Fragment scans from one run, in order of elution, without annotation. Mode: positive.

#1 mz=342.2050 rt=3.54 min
- BIG PEAKS [over 50%]: 86.0989, 116.0725
- MID-SIZE PEAKS [10 to 50%]: 130.0501, 86.0938, 199.1787, 70.0630, 198.0723, 155.1172, 282.1436, 307.0913, 119.0911, 117.0785, 213.0324, 300.1184, 261.1090, 114.0931, 167.0921, 260.0811

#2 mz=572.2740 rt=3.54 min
- BIG PEAKS [over 50%]: 344.1846, 197.1313
- MID-SIZE PEAKS [10 to 50%]: 169.1361, 572.2782, 345.1917, 201.1210, 247.1323, 345.1778
- SMALL PEAKS [up to 10%]: 326.1815, 187.0800, 377.1989, 129.1029, 183.1144, 293.0862, 326.1684, 556.2081, 410.0427, 266.1151

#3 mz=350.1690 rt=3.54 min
- BIG PEAKS [over 50%]: 332.1892, 250.0762, 251.0935, 268.1601, 191.1185, 122.0986, 290.1767, 176.0416
- MID-SIZE PEAKS [10 to 50%]: 257.1386, 81.0750, 333.1724, 95.0877, 333.1841, 307.1393, 191.1295, 98.0660, 264.0651, 251.1046

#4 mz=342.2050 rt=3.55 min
- BIG PEAKS [over 50%]: 116.0711, 86.0970
- MID-SIZE PEAKS [10 to 50%]: 70.0680, 130.0505, 86.1016, 199.1805, 112.1167, 227.1791, 139.0765, 222.1893, 86.0909, 114.0907, 222.0315, 238.0957, 299.1477, 283.0649, 146.0286, 326.1529

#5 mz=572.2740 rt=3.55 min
- BIG PEAKS [over 50%]: 344.1825, 197.1294
- MID-SIZE PEAKS [10 to 50%]: 169.1355, 201.1275, 345.1767, 326.1662, 247.1350, 345.1945, 269.3164, 223.1112
- SMALL PEAKS [up to 10%]: 243.1462, 572.2673, 201.1180, 169.1527, 70.0685, 136.0653, 187.0738, 246.0685

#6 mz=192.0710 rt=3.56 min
- BIG PEAKS [over 50%]: 131.0733
- MID-SIZE PEAKS [10 to 50%]: 174.0966, 146.0968, 130.0633, 132.0783
- SMALL PEAKS [up to 10%]: 130.0702, 174.0899, 146.1050, 110.0991, 145.0837

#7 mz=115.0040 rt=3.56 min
- BIG PEAKS [over 50%]: 89.0397
- MID-SIZE PEAKS [10 to 50%]: 73.0079, 81.0466
- SMALL PEAKS [up to 10%]: 65.0340, 86.9990, 90.0461, 74.0153, 102.9454, 77.0454

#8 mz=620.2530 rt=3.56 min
- BIG PEAKS [over 50%]: 561.1984
- MID-SIZE PEAKS [10 to 50%]: 543.1818, 562.2017
- SMALL PEAKS [up to 10%]: 284.2043, 435.9663, 541.7063, 540.3188, 381.1320, 303.1129, 544.1972, 544.2117, 118.0923, 204.1246, 557.3375, 219.0700, 463.1579, 504.2664, 326.1168

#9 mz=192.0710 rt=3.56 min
- BIG PEAKS [over 50%]: 131.0724
- MID-SIZE PEAKS [10 to 50%]: 174.0898, 146.0971, 130.0707
- SMALL PEAKS [up to 10%]: 145.0901, 174.1014, 151.0534, 105.0753

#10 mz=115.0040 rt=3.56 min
- BIG PEAKS [over 50%]: 89.0385
- MID-SIZE PEAKS [10 to 50%]: 63.0232, 89.0470, 87.0223
- SMALL PEAKS [up to 10%]: 65.0365, 77.0387, 88.0181, 68.0501, 82.0496, 86.0192, 90.0387

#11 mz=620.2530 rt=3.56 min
- BIG PEAKS [over 50%]: 561.1938
- MID-SIZE PEAKS [10 to 50%]: 562.1992, 543.1740, 544.1984, 562.2296, 603.3957, 543.1913, 381.1248, 299.1911, 523.6598, 513.1415, 473.1632
- SMALL PEAKS [up to 10%]: 374.1839, 199.0325, 578.3109, 198.0785, 575.4242, 521.1846

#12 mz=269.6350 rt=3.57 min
- BIG PEAKS [over 50%]: 70.0675
- MID-SIZE PEAKS [10 to 50%]: 132.0657, 86.0601, 86.0972, 137.0783, 136.0786, 70.0601, 97.0616, 211.1448, 196.0988, 234.1566, 126.0557, 181.1342
- SMALL PEAKS [up to 10%]: 100.0767, 169.1343, 153.0968, 153.1408, 207.1062

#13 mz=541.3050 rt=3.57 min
- BIG PEAKS [over 50%]: 231.1246, 229.1185, 230.1204, 146.0579
- MID-SIZE PEAKS [10 to 50%]: 230.1315, 174.0612, 330.1862, 211.1422, 146.0637, 232.1299, 147.0673, 132.0710, 212.1582, 169.1389, 130.0607, 344.1846, 102.0587, 315.1461

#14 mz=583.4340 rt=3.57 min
- BIG PEAKS [over 50%]: 453.3515, 357.2973, 216.1240, 340.2654, 226.1430
- MID-SIZE PEAKS [10 to 50%]: 445.1405, 472.1914, 237.0838, 290.1519, 367.9482, 383.0943, 513.2443, 452.2608, 484.3506, 209.1630, 537.8885, 194.0889, 294.1500

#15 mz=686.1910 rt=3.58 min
- BIG PEAKS [over 50%]: 524.1485
- MID-SIZE PEAKS [10 to 50%]: 525.1475, 686.1923, 362.0968, 204.1128, 668.3292, 484.3534, 546.6987, 682.2770, 156.0801, 360.1899
- SMALL PEAKS [up to 10%]: 585.2885, 625.2109, 359.1613, 575.2603, 328.1135, 587.2700, 109.1097

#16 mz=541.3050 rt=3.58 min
- BIG PEAKS [over 50%]: 231.1236, 146.0606, 229.1264
- MID-SIZE PEAKS [10 to 50%]: 192.0714, 232.1311, 232.1219, 173.0969, 318.1003, 229.1093, 212.1449, 211.1482, 350.6965, 426.2413, 230.1188, 524.1989, 72.0855, 257.1108, 416.1854

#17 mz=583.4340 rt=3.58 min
- BIG PEAKS [over 50%]: 197.0811, 344.1926, 399.1174, 196.1698, 547.2128, 566.3907, 205.0935, 566.4363
- MID-SIZE PEAKS [10 to 50%]: 466.6624, 492.3626, 565.4703, 289.1275, 496.2364, 331.1165, 343.3008, 521.2297, 210.1576, 197.0713

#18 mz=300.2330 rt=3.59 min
- BIG PEAKS [over 50%]: 100.1131
- MID-SIZE PEAKS [10 to 50%]: 138.1279, 265.2265, 166.1181, 167.1277
- SMALL PEAKS [up to 10%]: 138.1351, 283.2339, 166.1270, 83.0859, 146.0660, 109.0273, 156.1388, 117.1408, 227.1329, 101.1213, 101.1155, 98.0967, 134.1049

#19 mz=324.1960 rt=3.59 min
- BIG PEAKS [over 50%]: 306.2257
- MID-SIZE PEAKS [10 to 50%]: 127.0560, 180.1778, 310.1193, 307.2271, 283.1520, 208.1529, 281.1436, 162.1288, 153.1512, 123.0819, 244.2057, 135.0332, 167.0531, 126.0633, 297.1162, 122.1001, 108.0520

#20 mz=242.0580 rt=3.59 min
- BIG PEAKS [over 50%]: 196.0880, 181.0747
- MID-SIZE PEAKS [10 to 50%]: 179.0613, 114.0958, 156.0705, 154.0704, 169.0780, 182.0800, 155.0630, 142.0708, 197.0904, 215.1640, 211.1238
- SMALL PEAKS [up to 10%]: 113.1167, 179.0718, 156.1029, 126.1349, 153.0560

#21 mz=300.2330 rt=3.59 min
- BIG PEAKS [over 50%]: 100.1122, 138.1281
- MID-SIZE PEAKS [10 to 50%]: 100.1178, 93.0758, 241.1085, 284.2137, 166.1228, 117.1378, 110.0994, 114.0938, 109.0828, 165.0527, 172.1220, 282.1350, 242.0452, 100.0740, 201.0323, 178.0001

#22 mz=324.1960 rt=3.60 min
- BIG PEAKS [over 50%]: 127.0559, 306.2277, 180.1812
- MID-SIZE PEAKS [10 to 50%]: 96.0673, 123.0794, 267.1681, 123.0919, 135.0807, 284.0672, 123.1034, 306.2105, 127.0711, 265.1049, 162.0547, 205.0716, 249.0575, 262.2128, 267.1121

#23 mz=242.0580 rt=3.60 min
- BIG PEAKS [over 50%]: 181.0768, 196.0867
- MID-SIZE PEAKS [10 to 50%]: 154.0652, 114.0951, 169.0779, 156.0786, 155.0645, 79.0633, 114.0868
- SMALL PEAKS [up to 10%]: 170.0952, 197.0821, 196.0743, 170.1068, 186.1394, 168.1030, 169.0698, 86.0940, 81.0702

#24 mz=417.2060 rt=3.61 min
- BIG PEAKS [over 50%]: 86.0967, 143.1202
- MID-SIZE PEAKS [10 to 50%]: 417.2048, 143.1135, 151.0385, 171.1120, 201.1258, 376.1325
- SMALL PEAKS [up to 10%]: 212.1037, 262.1808, 136.1192, 312.0100, 361.0695, 122.1044, 197.1327, 399.2247, 329.1464, 185.1342

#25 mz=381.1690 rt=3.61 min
- BIG PEAKS [over 50%]: 135.0813, 253.1591, 200.0745, 217.1014
- MID-SIZE PEAKS [10 to 50%]: 154.0742, 163.0877, 130.0639, 176.0447, 336.2260, 70.0659, 318.1378, 168.1115, 156.0827, 236.1700, 119.0504, 268.1379, 364.1646, 136.0854

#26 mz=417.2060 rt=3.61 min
- BIG PEAKS [over 50%]: 86.0976
- MID-SIZE PEAKS [10 to 50%]: 143.1183, 171.1144, 247.1270, 417.2025, 151.0393, 120.0875, 201.1335
- SMALL PEAKS [up to 10%]: 147.0923, 335.1237, 356.1649, 386.1184, 229.1214, 227.1298, 143.1284, 373.2337, 239.0763, 148.1237

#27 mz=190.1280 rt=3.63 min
- BIG PEAKS [over 50%]: 108.0810
- MID-SIZE PEAKS [10 to 50%]: 108.0874, 93.0573
- SMALL PEAKS [up to 10%]: 165.0346, 121.0812, 174.0910, 129.0666, 133.1001, 68.9883, 175.0993

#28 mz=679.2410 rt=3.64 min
- BIG PEAKS [over 50%]: 679.2506
- SMALL PEAKS [up to 10%]: 509.2341, 251.0917, 326.0639, 242.0234, 249.0076, 600.1528, 136.0818, 560.1605, 627.3073, 226.1631, 518.1599, 648.7868, 87.0493, 560.2604, 192.0682, 213.1185, 233.0917

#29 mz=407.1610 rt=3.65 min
- BIG PEAKS [over 50%]: 349.1845
- SMALL PEAKS [up to 10%]: 350.1885

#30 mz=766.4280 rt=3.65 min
- BIG PEAKS [over 50%]: 766.4213
- MID-SIZE PEAKS [10 to 50%]: 556.3196
- SMALL PEAKS [up to 10%]: 383.1186, 654.3635, 556.2920, 557.9670, 712.9791, 443.2600, 715.3352, 264.1028, 537.3196, 152.0907, 497.7151, 542.2767, 325.2025, 411.1161, 537.2897, 724.2109

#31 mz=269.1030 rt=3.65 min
- BIG PEAKS [over 50%]: 141.0498
- MID-SIZE PEAKS [10 to 50%]: 169.0455, 226.0896, 113.0189, 107.0545, 269.1011, 169.0373, 192.1635, 191.0773, 108.0857, 205.0692, 112.1120, 147.1194, 137.0809
- SMALL PEAKS [up to 10%]: 80.0490, 224.1400, 169.0224, 109.0794

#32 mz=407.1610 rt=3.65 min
- BIG PEAKS [over 50%]: 349.1851
- SMALL PEAKS [up to 10%]: 350.1860, 351.0880

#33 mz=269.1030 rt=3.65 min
- BIG PEAKS [over 50%]: 141.0504, 169.0413
- MID-SIZE PEAKS [10 to 50%]: 169.0492, 82.0680, 112.0834, 226.0606, 167.0803, 210.0808, 111.0380, 99.0455, 188.0832, 248.1189, 115.0580, 158.0961, 136.0740, 143.0629, 187.1228, 117.1140

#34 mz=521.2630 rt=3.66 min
- BIG PEAKS [over 50%]: 168.0829, 437.2396, 337.1700, 268.0898, 309.0838, 521.2591
- MID-SIZE PEAKS [10 to 50%]: 449.2414, 316.1225, 447.2158, 505.2242, 96.0458, 199.1082, 294.1384, 389.1064, 472.2553, 319.1272, 352.1842, 477.2211

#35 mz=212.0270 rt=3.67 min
- BIG PEAKS [over 50%]: 167.0597
- MID-SIZE PEAKS [10 to 50%]: 140.0552, 85.0336, 167.0717, 169.0885, 195.0960, 171.1004, 195.1089
- SMALL PEAKS [up to 10%]: 88.9556, 180.0804, 197.0853, 107.0635, 117.0665, 129.0715, 138.1374, 130.0565, 196.1139, 183.0971

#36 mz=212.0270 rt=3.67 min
- BIG PEAKS [over 50%]: 167.0596, 167.0673
- MID-SIZE PEAKS [10 to 50%]: 141.0497, 197.0844, 198.0812, 116.0442, 195.1027, 123.0796, 140.0482, 156.0615, 103.0582, 84.0795, 107.0477, 169.0705, 166.0731
- SMALL PEAKS [up to 10%]: 93.0529, 77.0445, 158.0997

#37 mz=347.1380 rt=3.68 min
- BIG PEAKS [over 50%]: 207.0683, 329.1290, 229.1530, 120.0850, 161.1385, 317.1009, 187.0790, 191.0908, 302.1658, 329.1851, 111.1020, 257.1186, 264.1673, 306.1385, 187.0610, 132.0797, 178.1100, 134.1027

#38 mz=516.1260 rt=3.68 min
- BIG PEAKS [over 50%]: 306.0594, 175.1217
- MID-SIZE PEAKS [10 to 50%]: 498.2568, 231.0708, 435.2359, 413.1819, 207.0720, 412.1658, 129.1048, 169.0896, 352.1677, 395.1627, 413.2444, 354.1344, 216.0747, 259.7096, 173.0878, 273.1045

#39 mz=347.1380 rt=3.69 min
- BIG PEAKS [over 50%]: 330.1686, 128.0774, 84.0814, 125.0293, 86.1016, 318.1777, 147.0609, 159.0845, 312.2102
- MID-SIZE PEAKS [10 to 50%]: 96.0897, 206.0876, 304.1494, 250.1103, 136.0678, 122.0977, 120.0782, 162.0505, 131.0753

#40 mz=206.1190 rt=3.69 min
- BIG PEAKS [over 50%]: 124.0767
- MID-SIZE PEAKS [10 to 50%]: 91.0550, 178.1256, 82.0713, 135.0710, 120.0269, 119.0509, 117.0699, 101.0414, 191.0542, 107.0900, 120.0793, 147.1069, 116.0496, 160.0755, 104.0517, 178.0854, 145.0915

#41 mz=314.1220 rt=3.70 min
- BIG PEAKS [over 50%]: 144.0815
- MID-SIZE PEAKS [10 to 50%]: 171.0973, 182.0566, 171.0853, 125.0708, 268.1207, 145.0921, 232.1108, 154.0643, 209.0702, 268.1744, 120.0869, 145.0831, 269.0886, 140.0309
- SMALL PEAKS [up to 10%]: 123.0798, 186.0954, 196.0794

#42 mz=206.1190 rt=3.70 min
- BIG PEAKS [over 50%]: 124.0759
- MID-SIZE PEAKS [10 to 50%]: 91.0552, 191.0655, 146.0601, 135.0766
- SMALL PEAKS [up to 10%]: 93.0742, 119.0835, 121.0312, 160.0730, 149.1030, 119.0502, 145.0511, 159.0836, 89.0188, 158.0994, 133.0509, 146.0312, 79.9903

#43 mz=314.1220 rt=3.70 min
- BIG PEAKS [over 50%]: 144.0807
- MID-SIZE PEAKS [10 to 50%]: 125.0753, 171.0914, 125.0676, 115.0597, 171.0978, 198.0816, 123.0877, 104.1078, 182.0636, 104.1132, 209.1851, 130.0480, 215.1356, 211.1277, 183.1198, 126.0866, 145.0795

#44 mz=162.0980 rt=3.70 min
- BIG PEAKS [over 50%]: 116.0550, 144.0447, 116.0484, 89.0395, 105.0678
- MID-SIZE PEAKS [10 to 50%]: 91.0569, 144.0619, 119.0566, 93.0784, 145.0468, 77.0367, 79.0571, 147.0670, 94.0710, 121.0992, 146.0954, 119.0816, 119.0637

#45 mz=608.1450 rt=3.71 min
- BIG PEAKS [over 50%]: 207.0661
- MID-SIZE PEAKS [10 to 50%]: 268.0867, 268.0750, 474.1426, 124.0470
- SMALL PEAKS [up to 10%]: 487.7419, 269.0805, 341.0915, 250.0651, 208.0758, 175.0494, 432.2341, 298.8523, 120.0861, 175.0344

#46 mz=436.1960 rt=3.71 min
- BIG PEAKS [over 50%]: 274.1620, 172.1501
- MID-SIZE PEAKS [10 to 50%]: 273.1636, 265.0884, 377.2012, 378.1194, 180.0925, 274.1783, 237.0892, 348.1216, 280.1190, 155.1180, 238.0838, 228.1232, 259.1445, 258.1438, 179.1316, 154.1252

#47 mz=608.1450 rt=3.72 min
- BIG PEAKS [over 50%]: 207.0637, 268.0826, 207.0740
- MID-SIZE PEAKS [10 to 50%]: 120.0835, 596.2762, 109.0290, 208.0701, 341.0874, 175.0443, 418.1368, 133.1117, 472.1439, 401.1171, 269.0806, 250.0741, 268.1040, 486.2223, 400.0959

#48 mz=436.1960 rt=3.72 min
- BIG PEAKS [over 50%]: 322.1465, 274.1601, 289.1067, 265.0911, 152.0715, 223.1102, 278.1771, 348.1312, 196.1358, 347.1433, 273.1545, 165.1037
- MID-SIZE PEAKS [10 to 50%]: 322.1556, 162.0941, 193.0577, 334.2089, 419.2711, 391.1095

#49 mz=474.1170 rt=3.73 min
- BIG PEAKS [over 50%]: 207.0656
- MID-SIZE PEAKS [10 to 50%]: 268.0836, 124.0452, 86.1014, 457.2431, 106.0410
- SMALL PEAKS [up to 10%]: 324.2090, 412.1273, 201.1203, 147.0885, 250.0724, 294.2177, 312.1737, 447.2813, 146.0368, 255.1048, 266.1551, 153.0828

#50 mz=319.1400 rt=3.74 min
- BIG PEAKS [over 50%]: 174.0595, 238.1107, 220.1016, 220.1308, 237.0402, 112.1108, 237.1220, 140.0544, 163.1049, 243.0691, 163.1146, 120.0804, 110.0970
- MID-SIZE PEAKS [10 to 50%]: 302.2123, 110.0590, 145.1005, 229.0524, 177.1111

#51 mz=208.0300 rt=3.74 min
- BIG PEAKS [over 50%]: 133.0506, 84.9595, 132.0432, 132.0530, 133.0576
- MID-SIZE PEAKS [10 to 50%]: 105.0561, 104.0556, 152.0680, 120.0433, 160.0421, 153.0683, 148.0381, 107.0538, 104.0477, 152.0587, 93.0360, 134.0597
- SMALL PEAKS [up to 10%]: 105.0325

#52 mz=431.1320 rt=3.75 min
- BIG PEAKS [over 50%]: 274.0731
- MID-SIZE PEAKS [10 to 50%]: 326.1087, 169.0974, 371.1222, 141.1012, 372.1026, 159.0801, 372.1241, 265.1220, 381.0418, 147.0804, 301.1383, 120.0844, 207.0647, 316.1803, 123.0786, 344.1186, 201.0909

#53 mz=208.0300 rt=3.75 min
- BIG PEAKS [over 50%]: 133.0529, 84.9616, 132.0429
- MID-SIZE PEAKS [10 to 50%]: 132.0497, 104.0547, 105.0584, 126.0543, 159.0378, 120.0456, 148.0431, 152.0686, 160.0427, 104.0476, 152.0575, 84.9688, 78.0486
- SMALL PEAKS [up to 10%]: 165.0672, 131.0320

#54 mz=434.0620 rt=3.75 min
- BIG PEAKS [over 50%]: 144.0990, 288.1482, 84.0855
- MID-SIZE PEAKS [10 to 50%]: 182.1287, 282.1924, 144.1089, 391.1337, 145.1041, 214.0247, 333.8088, 251.1149, 288.1310, 130.0531, 214.1460, 96.0469, 417.1856, 109.0331, 144.0704

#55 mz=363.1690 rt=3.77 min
- BIG PEAKS [over 50%]: 120.0820, 204.0751
- MID-SIZE PEAKS [10 to 50%]: 173.0405, 171.0201, 217.0311, 201.0878, 345.1510, 133.0699, 282.1347, 288.2014, 107.0562, 346.1278, 120.0888, 220.0535, 171.0362, 146.1061, 186.1009, 190.1074

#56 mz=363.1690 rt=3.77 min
- BIG PEAKS [over 50%]: 120.0848, 217.0342
- MID-SIZE PEAKS [10 to 50%]: 120.0917, 204.0778, 223.1443, 204.0875, 219.0260, 171.0328, 189.1179, 171.0252, 112.0816, 263.0918, 149.0648, 134.0804, 327.2091, 207.1195, 150.1340, 123.0763

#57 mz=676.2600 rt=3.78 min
- BIG PEAKS [over 50%]: 283.0668
- SMALL PEAKS [up to 10%]: 514.5594, 284.0903, 514.2192, 515.1371, 595.6381, 618.1752, 590.3207, 573.0956, 648.8502, 248.7474, 515.1814, 84.0797, 658.3568, 565.9106, 630.3341, 326.1157, 586.2576

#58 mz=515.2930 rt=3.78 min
- BIG PEAKS [over 50%]: 270.1833, 133.0634
- MID-SIZE PEAKS [10 to 50%]: 355.2753, 213.1674, 143.1187, 185.1699, 246.1492, 213.1544, 72.0785
- SMALL PEAKS [up to 10%]: 185.1602, 290.1917, 271.1820, 86.1030, 286.1334, 162.0268, 284.1987, 303.1658, 171.1089

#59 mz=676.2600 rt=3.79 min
- BIG PEAKS [over 50%]: 283.0611
- MID-SIZE PEAKS [10 to 50%]: 283.0777, 618.1594, 291.0803, 471.2238, 201.1256, 636.7242, 510.2390, 480.7416, 658.2333, 516.0929, 636.0510, 515.1907, 390.1779, 596.3377, 339.0587, 507.1811, 515.2244

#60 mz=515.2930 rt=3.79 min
- BIG PEAKS [over 50%]: 270.1844, 133.0620
- MID-SIZE PEAKS [10 to 50%]: 185.1646, 213.1610, 143.1181, 355.2767, 86.0986, 171.1124, 355.2644
- SMALL PEAKS [up to 10%]: 361.1556, 338.0905, 246.1470, 303.1756, 232.0901, 173.1339, 285.2089, 222.1280, 139.0290

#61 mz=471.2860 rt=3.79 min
- BIG PEAKS [over 50%]: 210.1501, 236.1658
- MID-SIZE PEAKS [10 to 50%]: 337.2231, 228.1596, 229.1559, 114.0915, 456.1449, 279.1711, 140.0735, 453.3013, 354.2191, 274.1405, 327.2259, 387.1398, 337.2088, 156.0850, 224.1272, 369.1972

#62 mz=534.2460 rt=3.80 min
- BIG PEAKS [over 50%]: 354.2072
- MID-SIZE PEAKS [10 to 50%]: 355.2139
- SMALL PEAKS [up to 10%]: 372.2255

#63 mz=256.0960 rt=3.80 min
- BIG PEAKS [over 50%]: 211.0517
- MID-SIZE PEAKS [10 to 50%]: 183.0564, 155.0600, 103.0536
- SMALL PEAKS [up to 10%]: 112.0776, 167.0668, 107.0492, 108.0775, 81.0731, 136.1111, 108.0834, 107.0730, 110.0626, 119.0884, 79.0575, 122.0960, 106.0622, 111.0583

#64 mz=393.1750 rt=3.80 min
- BIG PEAKS [over 50%]: 310.9804, 231.0745
- MID-SIZE PEAKS [10 to 50%]: 133.0675, 265.1535, 120.0761, 377.2118, 183.1119, 127.1307, 224.0822, 263.0276, 273.0758, 294.0922, 153.0639, 348.1767, 120.0814, 255.1444, 130.0667, 377.1946

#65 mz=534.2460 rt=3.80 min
- BIG PEAKS [over 50%]: 354.2057
- MID-SIZE PEAKS [10 to 50%]: 355.2091
- SMALL PEAKS [up to 10%]: 372.2201

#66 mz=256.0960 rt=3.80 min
- BIG PEAKS [over 50%]: 211.0547, 183.0565
- MID-SIZE PEAKS [10 to 50%]: 103.0544, 155.0589, 155.0683, 108.0836
- SMALL PEAKS [up to 10%]: 156.0397, 131.0461, 128.0496, 241.1158, 79.0553, 122.1068, 125.9986, 93.0697, 109.0807, 175.0800, 156.0527, 77.0418

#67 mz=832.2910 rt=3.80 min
- BIG PEAKS [over 50%]: 832.2961
- SMALL PEAKS [up to 10%]: 751.7679, 502.7847, 610.1922, 628.3723, 445.0563, 689.3108, 815.4084, 393.1192, 716.2801, 642.3257, 773.0901, 175.1218, 457.2683, 678.0359, 536.6600, 402.1749, 460.1758

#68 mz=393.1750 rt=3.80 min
- BIG PEAKS [over 50%]: 310.9792, 191.0788, 266.9915, 120.0872, 127.0459
- MID-SIZE PEAKS [10 to 50%]: 265.1574, 251.0366, 221.0913, 168.0269, 166.0840, 191.0887, 121.0338, 192.0812, 375.1721, 358.2356, 185.1233, 149.0630, 86.0945

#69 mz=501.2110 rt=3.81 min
- BIG PEAKS [over 50%]: 306.1682, 471.2318, 305.1665, 371.1199, 131.1313
- MID-SIZE PEAKS [10 to 50%]: 341.1043, 151.0405, 484.3229, 340.0890, 145.0308, 471.2606, 179.0760, 177.0505, 152.0470, 340.2397, 484.2227, 171.0974, 340.1043

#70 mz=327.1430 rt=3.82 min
- BIG PEAKS [over 50%]: 281.1665
- MID-SIZE PEAKS [10 to 50%]: 162.0918, 122.0982, 282.1667, 130.0579, 111.0462, 135.1030
- SMALL PEAKS [up to 10%]: 122.1089, 215.1495, 118.0620, 179.1181, 270.1429, 227.0873, 283.1100, 181.0784, 226.1595, 309.1799, 134.1018

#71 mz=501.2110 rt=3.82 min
- BIG PEAKS [over 50%]: 306.1674, 471.2262, 339.0986, 501.2069
- MID-SIZE PEAKS [10 to 50%]: 371.1173, 484.2214, 114.0610, 177.0633, 114.1075, 86.0973, 177.0538, 205.1339, 201.1309, 484.2946, 114.0944, 184.0586, 269.1078, 306.1833

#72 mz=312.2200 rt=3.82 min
- BIG PEAKS [over 50%]: 112.1092, 112.1162
- MID-SIZE PEAKS [10 to 50%]: 215.1029, 114.0929, 113.1159, 214.1246, 194.0663, 113.1224, 123.0811, 123.0865, 105.0679, 113.1113, 227.9740, 105.0743, 199.1067, 124.0807, 135.0867, 227.1329

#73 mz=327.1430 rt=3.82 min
- BIG PEAKS [over 50%]: 281.1684
- MID-SIZE PEAKS [10 to 50%]: 162.0909, 162.0986, 282.1663, 122.0943, 132.0832, 228.2901, 135.1102
- SMALL PEAKS [up to 10%]: 122.1003, 91.0596, 218.1068, 268.1345, 213.1125, 105.1404, 120.0841, 196.1086, 101.0197, 165.0780

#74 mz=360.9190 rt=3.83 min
- BIG PEAKS [over 50%]: 217.0278, 173.0392, 171.0230
- SMALL PEAKS [up to 10%]: 199.0174, 218.0345, 101.0151, 127.0339

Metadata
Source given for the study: cover crops
Preparation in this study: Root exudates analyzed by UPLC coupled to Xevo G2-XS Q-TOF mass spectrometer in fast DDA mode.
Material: root exudate
Project: CoverCrop RootExudates LCMS/MS DDA
